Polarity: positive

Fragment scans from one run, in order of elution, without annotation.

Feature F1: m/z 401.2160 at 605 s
```
- 401.213 10
- 399.309 100
- 399.271 9
- 399.246 5
- 399.198 9
- 390.212 11
- 378.003 6
- 375.963 5
- 362.189 7
- 360.697 12
- 354.184 12
- 353.180 10
- 352.679 7
- 327.956 6
- 265.133 6
- 191.140 5
- 165.087 5
- 156.048 6
- 147.115 7
- 130.999 5
- 115.964 5
- 113.060 5
```

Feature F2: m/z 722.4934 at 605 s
```
- 720.826 13
- 720.000 4
- 719.840 2
- 719.507 3
- 719.007 5
- 718.521 3
- 686.866 2
- 686.439 28
- 685.436 100
- 665.461 3
- 664.467 5
- 663.456 11
- 608.386 4
- 607.384 8
- 563.370 3
- 552.339 3
- 551.324 8
- 496.261 3
- 495.267 9
- 439.199 6
- 383.139 4
- 327.074 6
```

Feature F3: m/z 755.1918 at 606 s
```
- 753.512 57
- 753.265 100
- 753.119 18
- 753.065 15
- 753.010 31
- 752.747 11
- 741.815 12
- 720.313 14
- 688.402 11
- 686.505 12
- 681.796 12
- 677.014 15
- 670.981 13
- 575.376 12
- 481.302 13
- 466.296 15
- 415.274 13
- 399.273 11
- 377.244 15
- 325.887 11
- 322.206 11
- 163.145 12
```

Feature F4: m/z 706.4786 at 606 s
```
- 706.482 100
- 700.485 5
- 698.417 6
- 676.823 5
- 630.955 5
- 621.129 5
- 585.443 5
- 563.377 6
- 551.360 6
- 524.347 5
- 454.982 5
- 447.304 6
- 417.758 5
- 363.917 6
- 351.218 6
- 329.701 5
- 329.174 6
- 325.215 11
- 311.886 8
- 278.935 5
- 249.909 6
- 144.072 5
```

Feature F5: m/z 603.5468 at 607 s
```
- 603.542 100
- 601.531 3
- 601.436 5
- 601.306 5
- 600.524 4
- 537.029 3
- 501.082 3
- 469.235 4
- 443.225 3
- 374.162 3
- 352.213 3
- 305.160 3
- 276.925 3
- 250.191 3
- 250.164 3
- 249.155 3
- 245.133 3
- 216.097 3
- 208.886 3
- 199.085 3
- 173.081 4
- 150.101 4
```

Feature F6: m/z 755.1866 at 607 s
```
- 755.180 100
- 753.518 41
- 753.453 12
- 753.272 45
- 753.192 14
- 753.014 23
- 752.528 18
- 752.021 20
- 725.419 12
- 712.074 11
- 709.992 17
- 695.820 11
- 641.429 11
- 500.340 11
- 412.776 11
- 372.930 12
- 301.212 11
- 253.189 13
- 244.156 11
- 233.173 15
- 219.133 12
- 117.098 11
```

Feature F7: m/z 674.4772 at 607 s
```
- 674.472 100
- 672.473 24
- 672.331 8
- 671.988 19
- 656.188 9
- 609.432 10
- 572.024 11
- 554.372 14
- 531.400 8
- 496.339 7
- 458.032 8
- 450.784 7
- 415.030 8
- 383.803 7
- 349.167 11
- 336.205 7
- 326.154 8
- 322.214 11
- 293.143 9
- 227.056 8
- 122.943 8
- 121.102 8
```

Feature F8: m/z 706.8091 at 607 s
```
- 704.982 75
- 704.509 97
- 679.456 48
- 612.917 54
- 603.404 54
- 570.709 100
- 547.379 48
- 537.276 62
- 507.341 68
- 455.301 48
- 435.285 56
- 421.087 57
- 415.024 54
- 389.240 92
- 341.022 51
- 325.226 51
- 267.173 63
- 264.176 51
- 255.159 65
- 243.153 51
- 207.109 59
- 87.042 46
```

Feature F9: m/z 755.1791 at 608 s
```
- 755.180 100
- 753.521 52
- 753.266 44
- 753.077 9
- 753.012 43
- 751.507 11
- 702.362 8
- 691.447 10
- 685.425 11
- 617.209 8
- 603.909 9
- 588.983 8
- 538.357 11
- 495.318 11
- 410.269 8
- 409.267 17
- 339.196 9
- 329.891 8
- 292.278 12
- 233.175 18
- 230.972 9
- 227.166 8
```

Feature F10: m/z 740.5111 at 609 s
```
- 740.508 100
- 739.010 9
- 738.524 8
- 738.205 5
- 738.138 5
- 737.526 6
- 736.573 7
- 715.895 6
- 662.840 5
- 526.693 6
- 449.199 5
- 447.061 5
- 345.909 7
- 298.878 5
- 293.194 7
- 283.197 6
- 237.160 6
- 235.142 5
- 180.988 5
- 157.123 5
- 157.106 6
- 117.089 10
```

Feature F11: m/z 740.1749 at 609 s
```
- 740.177 100
- 738.514 19
- 709.485 8
- 682.712 9
- 601.436 7
- 575.185 6
- 496.991 6
- 417.266 8
- 416.290 6
- 381.267 6
- 359.794 6
- 326.716 7
- 301.280 6
- 301.210 7
- 285.861 7
- 283.031 6
- 277.023 7
- 231.166 6
- 209.010 7
- 175.040 7
- 149.058 6
- 130.101 7
```

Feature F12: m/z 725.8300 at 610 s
```
- 725.827 43
- 724.166 16
- 722.165 18
- 720.466 10
- 718.804 11
- 706.671 9
- 706.498 13
- 686.436 64
- 685.436 100
- 612.436 11
- 609.315 9
- 551.332 11
- 495.238 9
- 439.205 10
- 342.228 9
- 330.223 11
- 304.968 11
- 289.074 12
- 267.125 9
- 247.830 11
- 217.106 11
- 155.029 9
```

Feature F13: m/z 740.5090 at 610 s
```
- 740.508 100
- 738.519 6
- 736.743 6
- 692.453 5
- 674.987 7
- 547.868 8
- 466.810 8
- 395.014 5
- 367.180 5
- 344.732 7
- 343.828 11
- 339.897 7
- 263.043 6
- 255.092 5
- 247.826 7
- 209.089 6
- 201.074 6
- 197.042 8
- 192.079 7
- 176.989 6
- 117.088 6
- 85.098 6
```

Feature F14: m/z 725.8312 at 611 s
```
- 725.832 53
- 724.246 11
- 723.860 17
- 723.487 29
- 723.294 14
- 723.216 15
- 721.977 12
- 710.510 12
- 687.434 13
- 686.443 62
- 685.440 100
- 666.673 11
- 587.545 12
- 574.404 10
- 474.314 10
- 469.013 14
- 467.333 14
- 327.138 12
- 250.186 12
- 196.147 12
- 129.986 10
- 104.990 10
```

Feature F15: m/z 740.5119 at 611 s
```
- 740.504 100
- 738.775 10
- 738.743 9
- 737.442 6
- 695.740 6
- 690.002 8
- 685.453 10
- 489.827 6
- 456.852 7
- 449.224 6
- 438.797 8
- 431.277 7
- 373.737 7
- 369.187 6
- 346.186 6
- 267.178 7
- 217.113 6
- 173.088 7
- 159.078 9
- 157.102 11
- 137.057 6
- 132.987 6
```

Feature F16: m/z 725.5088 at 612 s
```
- 718.202 12
- 709.724 13
- 691.234 12
- 688.445 13
- 686.440 79
- 685.500 10
- 685.433 100
- 680.488 12
- 667.154 11
- 663.013 10
- 639.686 11
- 543.457 13
- 525.860 10
- 513.895 10
- 445.728 10
- 395.222 10
- 326.120 11
- 315.192 13
- 314.268 10
- 253.102 10
- 235.167 12
- 213.784 13
```

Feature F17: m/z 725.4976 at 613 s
```
- 725.498 100
- 723.499 28
- 723.267 7
- 723.029 8
- 722.450 8
- 686.441 42
- 685.438 74
- 684.302 9
- 664.461 8
- 663.156 7
- 621.423 7
- 524.353 7
- 512.352 8
- 443.273 8
- 439.210 9
- 419.075 9
- 397.228 8
- 322.216 7
- 321.112 7
- 233.180 8
- 217.124 7
- 175.122 7
```

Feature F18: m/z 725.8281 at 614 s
```
- 725.831 100
- 723.996 28
- 723.485 13
- 723.193 10
- 721.507 9
- 720.291 10
- 710.477 9
- 708.207 8
- 686.430 42
- 685.446 74
- 596.390 8
- 565.403 9
- 524.367 8
- 491.245 8
- 451.539 8
- 410.273 10
- 383.967 7
- 380.244 7
- 368.176 7
- 294.982 8
- 270.053 9
- 217.102 8
```

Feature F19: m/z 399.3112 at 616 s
```
- 399.309 100
- 397.254 5
- 366.995 4
- 324.157 5
- 282.280 5
- 281.111 5
- 280.952 4
- 277.147 5
- 251.123 5
- 243.909 6
- 241.943 8
- 235.098 6
- 227.925 6
- 207.105 7
- 193.117 5
- 184.889 6
- 173.077 5
- 137.056 7
- 135.978 5
- 126.954 5
- 121.948 5
- 115.971 8
```

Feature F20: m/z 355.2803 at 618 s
```
- 355.282 100
- 353.353 13
- 353.261 9
- 353.166 8
- 351.180 5
- 338.215 5
- 337.288 9
- 331.953 5
- 325.335 7
- 315.003 5
- 314.867 5
- 287.042 5
- 279.156 5
- 277.145 4
- 269.096 6
- 225.116 5
- 132.986 4
- 125.020 4
```

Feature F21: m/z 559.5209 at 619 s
```
- 559.519 100
- 557.459 4
- 557.290 10
- 557.057 8
- 513.219 4
- 512.249 4
- 495.076 4
- 447.269 3
- 437.175 5
- 394.984 5
- 362.972 3
- 309.177 3
- 307.285 4
- 299.305 3
- 296.343 4
- 296.081 3
- 283.268 4
- 248.096 4
- 223.894 3
- 198.018 5
- 132.978 3
- 90.977 5
```

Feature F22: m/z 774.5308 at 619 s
```
- 774.530 100
- 772.876 12
- 772.723 9
- 772.370 9
- 771.476 14
- 771.407 17
- 763.263 9
- 749.845 9
- 730.767 11
- 677.544 9
- 667.788 10
- 642.925 9
- 640.484 12
- 619.405 12
- 516.832 9
- 496.297 10
- 397.316 10
- 391.298 9
- 307.951 11
- 261.173 13
- 258.953 11
- 186.123 11
```

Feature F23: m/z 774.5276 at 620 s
```
- 774.530 100
- 767.872 22
- 765.517 24
- 753.744 21
- 728.006 20
- 706.461 24
- 669.955 19
- 609.219 21
- 563.376 35
- 563.038 23
- 491.122 31
- 460.312 21
- 424.264 18
- 354.863 22
- 307.765 22
- 301.210 20
- 293.874 24
- 262.950 19
- 249.120 22
- 117.090 22
- 115.074 20
- 101.101 19
```

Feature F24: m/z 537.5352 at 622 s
```
- 537.537 100
- 535.301 4
- 519.522 3
- 478.993 3
- 477.365 3
- 461.301 3
- 353.194 3
- 344.194 3
- 318.824 3
- 300.302 4
- 299.306 25
- 299.197 4
- 283.280 19
- 283.118 4
- 282.280 78
- 281.296 31
- 256.267 4
- 249.148 3
- 237.109 3
- 229.170 4
- 223.150 4
- 217.117 3
```

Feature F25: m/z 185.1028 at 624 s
```
- 163.995 10
- 163.965 12
- 161.967 96
- 158.956 13
- 148.960 31
- 144.956 10
- 143.957 97
- 140.990 10
- 134.963 13
- 132.964 40
- 130.952 11
- 127.976 23
- 126.966 21
- 125.109 13
- 119.976 11
- 117.983 23
- 116.973 31
- 116.951 23
- 115.962 37
- 114.957 100
- 92.950 19
- 75.946 17
```

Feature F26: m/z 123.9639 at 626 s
```
- 123.965 100
- 115.942 9
- 108.062 16
- 97.076 8
- 83.059 26
```

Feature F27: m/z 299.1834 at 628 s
```
- 299.183 100
- 297.166 8
- 283.169 11
- 281.273 7
- 253.190 11
- 240.018 6
- 231.058 12
- 216.012 6
- 184.894 5
- 143.974 9
- 114.964 9
- 85.998 6
```

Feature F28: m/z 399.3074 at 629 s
```
- 399.310 100
- 397.305 15
- 377.998 4
- 373.962 4
- 367.998 9
- 333.167 4
- 327.982 7
- 313.169 4
- 251.139 4
- 245.110 5
- 237.100 4
- 233.076 4
- 207.025 4
- 202.030 5
- 191.069 4
- 170.012 4
- 153.978 5
- 148.956 6
- 133.972 5
- 119.954 4
- 117.955 7
- 115.963 12
```

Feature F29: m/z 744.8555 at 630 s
```
- 744.846 100
- 742.856 6
- 742.707 8
- 742.436 7
- 742.108 8
- 741.528 10
- 728.501 8
- 712.872 7
- 585.250 6
- 493.660 8
- 493.365 9
- 445.279 9
- 429.796 7
- 365.993 8
- 344.909 6
- 293.694 8
- 261.125 7
- 189.057 6
- 158.989 7
- 157.105 6
- 99.079 7
- 79.065 6
```
